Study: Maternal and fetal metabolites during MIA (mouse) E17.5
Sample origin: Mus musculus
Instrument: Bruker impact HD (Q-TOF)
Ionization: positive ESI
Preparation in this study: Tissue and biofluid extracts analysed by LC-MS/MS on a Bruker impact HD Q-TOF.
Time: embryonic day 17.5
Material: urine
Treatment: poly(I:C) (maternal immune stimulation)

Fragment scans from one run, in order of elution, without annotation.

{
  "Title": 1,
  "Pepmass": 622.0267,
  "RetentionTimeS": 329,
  "mz_values": [204.954, 250.000, 287.950, 336.883, 342.959, 347.999, 352.964, 368.967, 372.843, 376.993, 378.990, 384.840, 393.970, 415.975, 443.919, 446.027, 454.408, 456.952, 475.999, 477.997, 486.921, 487.687, 536.955, 538.066, 539.997, 558.015, 562.948, 622.029],
  "intensity_values": [5, 5, 6, 5, 7, 7, 6, 5, 10, 5, 5, 5, 5, 5, 5, 6, 5, 6, 7, 11, 5, 5, 6, 6, 6, 6, 5, 100]
}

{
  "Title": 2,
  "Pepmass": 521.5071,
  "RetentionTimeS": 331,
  "mz_values": [97.064, 109.065, 123.085, 131.036, 133.070, 141.019, 158.928, 162.933, 164.080, 189.042, 205.118, 235.028, 283.200, 293.229, 311.199, 332.829, 332.913, 347.111, 347.175, 347.224, 348.236, 386.967, 450.995, 495.848, 499.486, 507.501, 509.997, 519.263],
  "intensity_values": [15, 36, 12, 11, 9, 13, 9, 10, 9, 9, 11, 11, 10, 11, 10, 12, 10, 12, 9, 100, 12, 10, 10, 13, 10, 59, 12, 15]
}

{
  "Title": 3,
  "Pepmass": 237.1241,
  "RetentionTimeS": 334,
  "mz_values": [103.012, 133.968, 134.103, 136.957, 149.989, 152.107, 153.878, 159.082, 165.163, 172.947, 180.103, 181.106, 185.925, 191.056, 191.124, 196.105, 212.992, 214.868, 216.028, 233.988, 237.123],
  "intensity_values": [8, 5, 6, 4, 7, 29, 5, 6, 3, 7, 12, 10, 5, 5, 9, 3, 5, 4, 6, 5, 100]
}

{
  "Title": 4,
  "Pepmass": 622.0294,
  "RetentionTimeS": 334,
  "mz_values": [80.945, 129.173, 175.041, 232.906, 240.143, 243.940, 244.929, 252.865, 258.981, 265.953, 288.938, 301.221, 304.123, 331.956, 339.997, 370.955, 392.980, 393.971, 404.180, 455.991, 464.928, 503.269, 522.942, 526.165, 540.007, 559.183, 576.861, 622.022],
  "intensity_values": [8, 8, 7, 5, 5, 8, 5, 6, 6, 5, 5, 5, 7, 9, 5, 6, 5, 6, 6, 9, 6, 6, 6, 7, 24, 7, 7, 100]
}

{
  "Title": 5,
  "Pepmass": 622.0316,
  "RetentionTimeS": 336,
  "mz_values": [165.093, 227.932, 248.917, 262.212, 267.946, 269.945, 270.011, 270.933, 289.944, 310.985, 333.946, 351.109, 391.961, 393.976, 395.977, 415.977, 425.322, 457.979, 478.005, 495.900, 501.308, 519.133, 522.221, 540.900, 556.757, 589.066, 590.318, 622.024],
  "intensity_values": [6, 5, 7, 9, 6, 7, 9, 6, 7, 6, 6, 8, 5, 8, 6, 8, 5, 6, 12, 9, 6, 6, 6, 6, 6, 8, 8, 100]
}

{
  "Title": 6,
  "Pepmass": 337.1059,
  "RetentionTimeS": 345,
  "mz_values": [95.085, 135.006, 136.003, 137.056, 151.090, 158.963, 161.099, 166.111, 188.022, 197.126, 201.125, 214.921, 216.983, 238.852, 240.120, 248.914, 262.147, 268.957, 278.889, 312.917, 319.222, 337.105],
  "intensity_values": [12, 14, 12, 9, 12, 10, 12, 8, 8, 10, 7, 7, 8, 7, 10, 7, 11, 8, 5, 10, 6, 100]
}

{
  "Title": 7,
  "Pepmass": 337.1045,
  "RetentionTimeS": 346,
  "mz_values": [118.085, 132.986, 133.032, 133.089, 151.094, 153.079, 171.027, 181.024, 208.928, 233.120, 236.958, 236.985, 251.132, 263.082, 263.162, 268.893, 277.142, 290.933, 292.870, 295.133, 296.999, 319.225, 319.273, 334.935, 335.131, 335.162, 335.220, 337.102],
  "intensity_values": [6, 7, 5, 7, 7, 4, 7, 6, 7, 7, 7, 10, 7, 12, 8, 5, 7, 7, 6, 7, 6, 5, 9, 7, 7, 6, 39, 100]
}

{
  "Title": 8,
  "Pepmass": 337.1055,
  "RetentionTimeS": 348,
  "mz_values": [81.068, 126.022, 130.067, 153.090, 157.104, 158.965, 164.080, 176.953, 184.095, 186.984, 241.098, 248.097, 289.014, 294.939, 319.286, 335.213, 335.270, 337.108],
  "intensity_values": [7, 8, 10, 10, 10, 6, 13, 5, 11, 9, 7, 12, 7, 6, 6, 6, 7, 100]
}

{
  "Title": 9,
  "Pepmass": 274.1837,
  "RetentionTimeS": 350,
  "mz_values": [99.980, 107.088, 123.077, 137.132, 151.146, 155.016, 157.163, 161.132, 168.929, 169.106, 170.956, 179.139, 183.123, 185.993, 187.071, 199.130, 211.983, 214.902, 214.957, 215.076, 228.001, 229.118, 249.009, 252.993, 257.161, 257.201, 258.052, 258.160],
  "intensity_values": [8, 16, 8, 9, 10, 23, 11, 24, 14, 20, 8, 17, 8, 10, 10, 12, 11, 12, 10, 9, 12, 19, 20, 14, 100, 8, 9, 18]
}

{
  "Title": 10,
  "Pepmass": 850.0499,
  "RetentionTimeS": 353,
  "mz_values": [120.079, 227.174, 245.934, 254.977, 263.951, 282.819, 290.102, 320.959, 341.935, 345.171, 387.998, 391.942, 411.936, 432.002, 456.856, 526.255, 543.959, 563.967, 614.830, 665.700, 675.986, 775.075, 807.046, 807.930, 808.004, 808.997, 810.003, 850.052],
  "intensity_values": [4, 5, 6, 7, 4, 4, 6, 4, 4, 4, 4, 5, 5, 5, 5, 6, 5, 7, 5, 5, 6, 5, 5, 8, 100, 24, 7, 33]
}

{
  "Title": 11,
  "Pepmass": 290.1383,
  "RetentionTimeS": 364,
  "mz_values": [90.971, 132.012, 152.997, 183.930, 186.016, 195.122, 202.906, 243.077, 245.963, 256.941, 264.912, 267.886, 268.045, 273.174, 290.136],
  "intensity_values": [4, 3, 5, 3, 6, 6, 4, 6, 4, 9, 5, 7, 11, 6, 100]
}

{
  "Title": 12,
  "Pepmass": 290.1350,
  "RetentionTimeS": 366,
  "mz_values": [98.988, 150.011, 151.007, 213.107, 224.873, 227.961, 236.955, 237.160, 246.923, 253.176, 256.934, 276.157, 288.203, 290.134],
  "intensity_values": [9, 11, 16, 13, 8, 5, 7, 8, 19, 12, 13, 10, 9, 100]
}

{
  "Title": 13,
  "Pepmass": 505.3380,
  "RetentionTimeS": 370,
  "mz_values": [82.949, 119.998, 225.120, 232.150, 233.120, 241.188, 248.948, 282.900, 294.913, 308.914, 353.365, 361.001, 388.783, 389.244, 395.016, 401.022, 404.887, 420.865, 422.786, 439.009, 442.806, 443.023, 445.183, 446.990, 460.827, 461.979, 503.270, 505.335],
  "intensity_values": [4, 4, 4, 5, 4, 6, 4, 6, 4, 4, 6, 5, 4, 6, 4, 4, 5, 4, 5, 4, 4, 6, 4, 4, 5, 6, 7, 100]
}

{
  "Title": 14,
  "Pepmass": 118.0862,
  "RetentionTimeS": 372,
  "mz_values": [108.015, 118.085],
  "intensity_values": [9, 100]
}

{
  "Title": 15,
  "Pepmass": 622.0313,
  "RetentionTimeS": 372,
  "mz_values": [182.969, 249.927, 290.939, 296.837, 321.206, 328.895, 329.971, 337.112, 343.223, 351.344, 351.964, 356.856, 380.903, 393.961, 395.966, 443.031, 460.871, 477.916, 490.937, 493.389, 500.892, 510.713, 519.999, 536.940, 540.001, 541.003, 560.048, 622.030],
  "intensity_values": [7, 6, 7, 9, 6, 5, 5, 5, 7, 5, 5, 6, 6, 5, 5, 6, 6, 5, 5, 6, 5, 5, 6, 5, 18, 5, 5, 100]
}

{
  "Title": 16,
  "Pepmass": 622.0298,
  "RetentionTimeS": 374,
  "mz_values": [115.959, 129.100, 132.924, 221.087, 231.138, 269.934, 272.853, 330.859, 336.948, 343.978, 344.942, 347.965, 356.969, 376.968, 410.873, 415.214, 444.928, 449.776, 455.984, 465.068, 477.994, 480.818, 486.962, 540.000, 541.012, 561.894, 605.369, 622.034],
  "intensity_values": [8, 10, 7, 10, 7, 10, 10, 7, 10, 12, 7, 7, 9, 7, 11, 7, 8, 8, 8, 8, 9, 9, 7, 21, 7, 8, 10, 100]
}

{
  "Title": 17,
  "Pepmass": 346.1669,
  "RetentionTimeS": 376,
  "mz_values": [105.069, 133.102, 155.018, 179.142, 180.145, 187.112, 193.156, 197.154, 221.104, 231.030, 245.164, 269.073, 276.948, 278.895, 281.139, 286.953, 292.086, 293.159, 298.906, 309.149, 313.158, 321.044, 322.668, 326.250, 346.172],
  "intensity_values": [6, 5, 4, 100, 11, 4, 9, 5, 4, 5, 6, 5, 4, 4, 5, 4, 4, 4, 4, 4, 6, 5, 4, 4, 50]
}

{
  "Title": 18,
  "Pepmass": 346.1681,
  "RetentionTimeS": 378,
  "mz_values": [109.098, 126.017, 161.993, 164.021, 177.112, 179.144, 180.147, 195.230, 203.141, 204.069, 212.919, 214.903, 219.144, 230.986, 232.132, 233.049, 240.908, 250.298, 284.981, 293.150, 298.978, 300.297, 300.881, 303.081, 304.114, 304.999, 322.172, 323.181],
  "intensity_values": [8, 12, 10, 9, 9, 100, 13, 5, 7, 9, 7, 9, 9, 6, 7, 7, 7, 13, 11, 9, 9, 6, 7, 8, 10, 8, 15, 8]
}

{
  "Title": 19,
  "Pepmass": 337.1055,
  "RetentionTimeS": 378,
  "mz_values": [74.931, 83.021, 150.101, 156.997, 158.925, 162.053, 165.171, 189.033, 190.848, 217.985, 238.958, 261.047, 278.175, 289.927, 293.106, 310.936, 312.942, 335.224, 337.109],
  "intensity_values": [8, 12, 8, 10, 5, 7, 10, 5, 4, 6, 13, 10, 8, 4, 9, 10, 10, 25, 100]
}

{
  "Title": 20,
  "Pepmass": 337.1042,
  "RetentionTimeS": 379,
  "mz_values": [121.069, 133.102, 135.004, 158.966, 200.959, 212.933, 222.144, 234.982, 239.927, 256.913, 267.320, 277.014, 277.221, 294.912, 330.934, 335.187, 337.105],
  "intensity_values": [11, 8, 9, 12, 12, 8, 7, 7, 5, 14, 15, 8, 11, 8, 11, 16, 100]
}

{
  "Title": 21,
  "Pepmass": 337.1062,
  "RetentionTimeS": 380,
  "mz_values": [109.101, 129.030, 134.010, 151.096, 158.963, 197.025, 209.962, 211.114, 233.942, 257.043, 264.030, 278.223, 292.956, 296.902, 311.155, 319.279, 322.186, 327.401, 335.109, 335.220, 337.104],
  "intensity_values": [7, 14, 12, 10, 7, 9, 15, 9, 16, 15, 11, 12, 8, 10, 8, 8, 16, 15, 6, 35, 100]
}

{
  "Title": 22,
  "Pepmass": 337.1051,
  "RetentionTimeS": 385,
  "mz_values": [82.945, 132.999, 174.972, 179.118, 222.025, 231.988, 233.002, 248.942, 272.010, 282.875, 294.931, 297.012, 312.917, 314.207, 330.950, 335.209, 337.104],
  "intensity_values": [7, 8, 13, 7, 8, 6, 9, 7, 6, 7, 9, 9, 8, 9, 15, 11, 100]
}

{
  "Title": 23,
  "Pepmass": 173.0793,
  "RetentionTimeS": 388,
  "mz_values": [83.953, 122.024, 130.969, 132.003, 150.016, 150.037, 153.959, 166.935, 173.078],
  "intensity_values": [4, 12, 8, 12, 23, 7, 5, 9, 100]
}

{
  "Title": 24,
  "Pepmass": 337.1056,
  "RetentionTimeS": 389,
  "mz_values": [97.067, 203.163, 206.838, 234.929, 258.922, 281.171, 281.955, 306.941, 314.907, 319.169, 335.213, 337.104],
  "intensity_values": [6, 5, 4, 7, 3, 5, 7, 12, 5, 7, 16, 100]
}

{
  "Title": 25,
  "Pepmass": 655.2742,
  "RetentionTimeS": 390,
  "mz_values": [83.022, 133.070, 186.004, 220.105, 293.205, 360.967, 398.768, 460.360, 464.217, 492.754, 522.227, 522.983, 523.232, 524.231, 525.236, 527.750, 528.337, 529.004, 534.739, 536.258, 538.252, 581.238, 592.040, 595.130, 595.289, 596.260, 621.031, 655.275],
  "intensity_values": [3, 4, 4, 3, 3, 3, 4, 3, 7, 4, 3, 5, 4, 5, 3, 3, 3, 3, 4, 3, 4, 3, 3, 3, 4, 17, 4, 100]
}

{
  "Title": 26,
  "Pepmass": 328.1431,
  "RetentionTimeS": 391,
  "mz_values": [83.020, 132.986, 202.098, 205.129, 206.082, 208.100, 209.111, 215.103, 218.108, 258.125, 260.121, 268.126, 275.116, 277.125, 281.154, 285.273, 287.123, 289.120, 293.993, 296.138, 298.069, 298.132, 299.142, 307.160, 310.136, 311.137, 316.941, 328.138],
  "intensity_values": [7, 12, 7, 8, 9, 25, 11, 7, 9, 9, 8, 46, 7, 8, 7, 9, 7, 8, 7, 16, 8, 49, 7, 6, 43, 7, 6, 100]
}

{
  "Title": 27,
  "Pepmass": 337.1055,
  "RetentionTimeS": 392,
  "mz_values": [135.004, 155.011, 158.970, 176.937, 185.010, 198.035, 200.028, 207.084, 221.124, 232.938, 236.968, 239.943, 255.069, 262.886, 270.979, 274.892, 290.061, 292.023, 294.944, 313.048, 314.168, 335.180, 335.217, 337.108],
  "intensity_values": [7, 7, 8, 8, 5, 7, 8, 8, 7, 9, 5, 7, 8, 6, 7, 6, 9, 7, 9, 4, 7, 8, 43, 100]
}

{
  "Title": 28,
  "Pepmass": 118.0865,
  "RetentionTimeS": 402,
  "mz_values": [108.016, 118.086],
  "intensity_values": [6, 100]
}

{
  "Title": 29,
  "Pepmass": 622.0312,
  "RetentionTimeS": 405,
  "mz_values": [227.987, 250.814, 289.941, 290.936, 292.915, 298.986, 304.967, 312.009, 331.953, 338.099, 342.184, 361.307, 391.406, 393.975, 395.958, 413.980, 428.000, 445.109, 446.903, 451.852, 477.148, 478.015, 500.907, 518.981, 529.895, 540.009, 562.110, 622.034],
  "intensity_values": [6, 6, 4, 4, 5, 4, 5, 4, 4, 7, 5, 4, 6, 4, 4, 6, 4, 5, 4, 4, 4, 6, 4, 4, 8, 8, 4, 100]
}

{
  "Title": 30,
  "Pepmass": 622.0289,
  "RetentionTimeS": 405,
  "mz_values": [186.963, 232.831, 243.934, 245.011, 271.206, 278.839, 287.955, 289.934, 313.148, 316.947, 332.927, 336.893, 372.936, 374.976, 392.893, 399.785, 413.928, 431.337, 482.858, 490.864, 531.979, 540.013, 541.024, 554.832, 564.827, 572.874, 582.008, 622.029],
  "intensity_values": [5, 6, 6, 5, 5, 4, 5, 9, 5, 5, 5, 4, 8, 6, 4, 4, 6, 5, 5, 5, 5, 12, 5, 5, 5, 5, 6, 100]
}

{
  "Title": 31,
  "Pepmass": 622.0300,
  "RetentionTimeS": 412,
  "mz_values": [83.021, 243.943, 247.929, 267.943, 280.936, 329.860, 331.874, 332.996, 352.904, 355.929, 371.975, 386.920, 390.904, 413.973, 415.983, 418.906, 435.917, 452.990, 455.989, 468.807, 477.989, 520.956, 524.872, 539.963, 562.775, 563.452, 572.852, 622.031],
  "intensity_values": [14, 6, 8, 9, 6, 8, 7, 8, 6, 7, 10, 10, 9, 6, 8, 6, 12, 6, 6, 6, 19, 7, 6, 7, 6, 6, 9, 100]
}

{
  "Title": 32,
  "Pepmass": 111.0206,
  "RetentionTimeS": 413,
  "mz_values": [87.003, 96.012, 97.007, 98.009, 99.012, 99.946, 100.014, 106.017],
  "intensity_values": [100, 23, 57, 35, 80, 23, 30, 25]
}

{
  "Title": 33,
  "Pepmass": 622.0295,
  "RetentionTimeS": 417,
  "mz_values": [182.966, 187.025, 202.998, 245.936, 248.916, 266.004, 267.939, 289.941, 311.954, 316.923, 350.914, 353.963, 360.854, 393.944, 417.979, 438.199, 526.873, 540.007, 559.028, 561.797, 562.823, 578.086, 591.478, 592.496, 597.804, 600.347, 617.087, 622.033],
  "intensity_values": [4, 4, 4, 9, 5, 5, 6, 8, 6, 5, 5, 4, 4, 4, 4, 5, 4, 11, 6, 5, 5, 5, 4, 6, 4, 7, 5, 100]
}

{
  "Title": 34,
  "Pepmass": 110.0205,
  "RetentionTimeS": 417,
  "mz_values": [87.004, 87.994, 95.930, 96.009, 98.014, 99.010, 99.130, 100.029, 100.853, 105.012, 106.011, 106.962],
  "intensity_values": [100, 27, 8, 39, 15, 40, 10, 12, 9, 11, 9, 12]
}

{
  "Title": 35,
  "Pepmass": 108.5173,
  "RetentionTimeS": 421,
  "mz_values": [86.017, 87.004, 98.490, 98.512, 99.011, 100.504, 108.518],
  "intensity_values": [13, 22, 13, 100, 13, 5, 12]
}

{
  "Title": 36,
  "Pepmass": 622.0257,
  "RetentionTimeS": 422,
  "mz_values": [132.989, 136.102, 140.066, 147.046, 176.136, 191.958, 212.913, 227.926, 244.825, 264.940, 278.109, 310.816, 321.988, 330.963, 379.799, 395.971, 405.877, 426.919, 475.993, 477.991, 490.831, 506.984, 511.804, 526.945, 529.030, 539.991, 619.285, 622.030],
  "intensity_values": [7, 7, 6, 6, 7, 8, 6, 12, 6, 7, 8, 6, 7, 13, 6, 6, 12, 8, 11, 7, 8, 7, 6, 6, 6, 7, 7, 100]
}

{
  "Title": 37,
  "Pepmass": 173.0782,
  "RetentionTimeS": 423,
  "mz_values": [106.021, 116.984, 131.927, 132.002, 132.932, 149.928, 149.950, 150.017, 158.064, 168.026, 173.078],
  "intensity_values": [8, 5, 8, 12, 9, 9, 5, 16, 7, 8, 100]
}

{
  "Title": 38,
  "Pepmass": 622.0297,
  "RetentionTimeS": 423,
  "mz_values": [80.949, 198.102, 226.903, 247.958, 248.914, 266.922, 290.926, 304.913, 332.866, 357.088, 373.420, 373.971, 393.963, 411.971, 415.973, 429.901, 449.176, 457.990, 470.533, 483.058, 502.884, 540.001, 541.003, 556.785, 558.040, 574.031, 606.852, 622.028],
  "intensity_values": [5, 5, 5, 5, 4, 4, 5, 4, 4, 7, 6, 5, 5, 4, 5, 7, 6, 5, 5, 4, 4, 11, 4, 4, 5, 5, 5, 100]
}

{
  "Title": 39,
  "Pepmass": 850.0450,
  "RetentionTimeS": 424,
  "mz_values": [169.065, 173.991, 191.999, 225.934, 233.077, 248.910, 294.914, 298.984, 308.870, 316.042, 319.877, 400.184, 452.807, 458.917, 508.862, 563.965, 616.849, 652.975, 656.969, 675.987, 693.979, 731.765, 772.193, 807.853, 808.000, 809.001, 812.949, 850.041],
  "intensity_values": [5, 3, 3, 5, 3, 4, 4, 3, 4, 3, 3, 6, 4, 3, 3, 3, 4, 4, 4, 5, 4, 3, 3, 4, 100, 9, 4, 42]
}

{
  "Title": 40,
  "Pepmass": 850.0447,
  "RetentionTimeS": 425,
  "mz_values": [79.892, 87.055, 299.933, 304.120, 310.926, 339.938, 340.080, 463.962, 514.862, 528.882, 561.952, 563.957, 576.912, 579.161, 583.961, 626.805, 675.974, 691.159, 747.251, 764.374, 804.699, 807.845, 807.874, 808.003, 809.012, 809.060, 830.950, 850.052],
  "intensity_values": [7, 7, 8, 5, 5, 5, 5, 7, 5, 5, 5, 6, 6, 5, 5, 9, 16, 5, 5, 5, 5, 5, 5, 100, 30, 7, 10, 56]
}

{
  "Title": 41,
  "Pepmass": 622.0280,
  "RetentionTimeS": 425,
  "mz_values": [109.046, 137.977, 143.044, 228.910, 243.931, 251.908, 269.939, 289.874, 290.929, 293.215, 296.850, 297.242, 318.993, 352.919, 393.974, 395.961, 413.368, 413.968, 418.759, 464.074, 478.001, 530.660, 540.009, 553.759, 558.014, 560.865, 563.007, 622.027],
  "intensity_values": [5, 6, 5, 5, 5, 5, 5, 5, 4, 6, 5, 5, 5, 6, 6, 5, 5, 5, 6, 4, 9, 6, 7, 5, 5, 4, 5, 100]
}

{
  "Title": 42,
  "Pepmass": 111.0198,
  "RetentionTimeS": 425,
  "mz_values": [79.021, 87.004, 96.010, 97.007, 97.028, 98.003, 99.011, 100.014, 106.015, 107.034, 108.018],
  "intensity_values": [22, 98, 57, 35, 44, 57, 100, 27, 62, 38, 27]
}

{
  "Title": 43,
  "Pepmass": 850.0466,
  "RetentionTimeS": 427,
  "mz_values": [82.943, 234.970, 236.959, 243.955, 245.936, 278.915, 290.080, 314.987, 327.144, 361.225, 379.006, 396.827, 481.997, 486.942, 643.665, 651.356, 655.977, 675.980, 695.022, 724.689, 754.973, 790.949, 808.003, 809.004, 809.998, 843.372, 846.782, 850.040],
  "intensity_values": [5, 4, 5, 4, 9, 4, 4, 4, 6, 5, 4, 4, 5, 4, 6, 4, 5, 10, 5, 4, 4, 4, 100, 22, 4, 5, 4, 25]
}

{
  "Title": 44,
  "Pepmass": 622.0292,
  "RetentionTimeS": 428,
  "mz_values": [135.007, 139.076, 167.931, 198.997, 199.123, 236.972, 242.961, 243.936, 282.909, 287.946, 289.942, 291.961, 300.939, 309.958, 316.952, 331.976, 415.961, 425.983, 435.921, 440.845, 450.859, 456.149, 498.894, 507.836, 558.646, 619.335, 619.393, 622.024],
  "intensity_values": [6, 7, 6, 8, 11, 10, 6, 9, 6, 7, 7, 6, 8, 9, 6, 8, 7, 8, 8, 8, 7, 8, 15, 10, 7, 7, 9, 100]
}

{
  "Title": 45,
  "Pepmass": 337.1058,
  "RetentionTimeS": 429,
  "mz_values": [80.950, 135.009, 136.986, 202.909, 220.908, 222.175, 237.041, 240.943, 249.183, 260.880, 262.913, 277.065, 279.022, 279.235, 294.927, 296.899, 299.937, 303.202, 335.167, 337.107],
  "intensity_values": [7, 11, 14, 10, 7, 6, 11, 11, 8, 9, 8, 9, 10, 5, 10, 8, 11, 14, 14, 100]
}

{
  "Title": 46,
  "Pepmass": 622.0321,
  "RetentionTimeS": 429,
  "mz_values": [164.954, 251.119, 269.936, 296.943, 310.762, 310.991, 332.788, 337.105, 351.947, 363.991, 386.321, 391.451, 413.968, 415.974, 448.817, 452.963, 456.960, 481.827, 482.845, 484.833, 510.810, 517.179, 538.001, 563.082, 574.867, 603.013, 619.415, 622.025],
  "intensity_values": [6, 5, 6, 6, 6, 6, 5, 5, 7, 5, 7, 5, 5, 8, 5, 7, 6, 5, 5, 7, 7, 5, 5, 5, 6, 5, 7, 100]
}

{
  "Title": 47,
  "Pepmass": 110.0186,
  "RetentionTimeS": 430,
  "mz_values": [79.017, 87.004, 96.010, 97.009, 97.029, 98.016, 99.012, 100.014, 106.013, 107.018, 110.022],
  "intensity_values": [38, 89, 100, 28, 19, 19, 32, 47, 64, 28, 20]
}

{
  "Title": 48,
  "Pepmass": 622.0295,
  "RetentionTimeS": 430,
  "mz_values": [82.945, 134.924, 236.960, 245.002, 246.921, 256.937, 290.934, 310.996, 376.914, 382.927, 383.020, 400.846, 411.837, 417.993, 453.165, 456.009, 480.826, 500.800, 502.945, 504.975, 512.855, 539.993, 558.008, 582.157, 601.114, 604.794, 619.403, 622.028],
  "intensity_values": [4, 4, 4, 5, 7, 4, 5, 4, 7, 4, 6, 4, 5, 4, 5, 4, 5, 5, 4, 5, 5, 5, 4, 6, 5, 4, 17, 100]
}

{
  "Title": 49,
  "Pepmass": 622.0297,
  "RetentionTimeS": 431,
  "mz_values": [122.083, 137.130, 151.935, 184.974, 243.942, 245.940, 249.192, 274.933, 287.947, 297.998, 305.954, 308.937, 316.945, 333.949, 355.908, 356.981, 357.090, 444.904, 477.990, 540.006, 550.888, 560.259, 563.967, 577.737, 618.906, 619.404, 620.428, 622.029],
  "intensity_values": [6, 7, 5, 6, 7, 5, 7, 5, 7, 6, 5, 5, 6, 5, 5, 5, 5, 5, 6, 9, 6, 7, 5, 5, 6, 16, 10, 100]
}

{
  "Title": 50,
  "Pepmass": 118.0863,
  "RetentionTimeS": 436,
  "mz_values": [101.021, 118.086],
  "intensity_values": [7, 100]
}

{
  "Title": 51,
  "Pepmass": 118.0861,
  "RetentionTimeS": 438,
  "mz_values": [100.109, 118.085],
  "intensity_values": [9, 100]
}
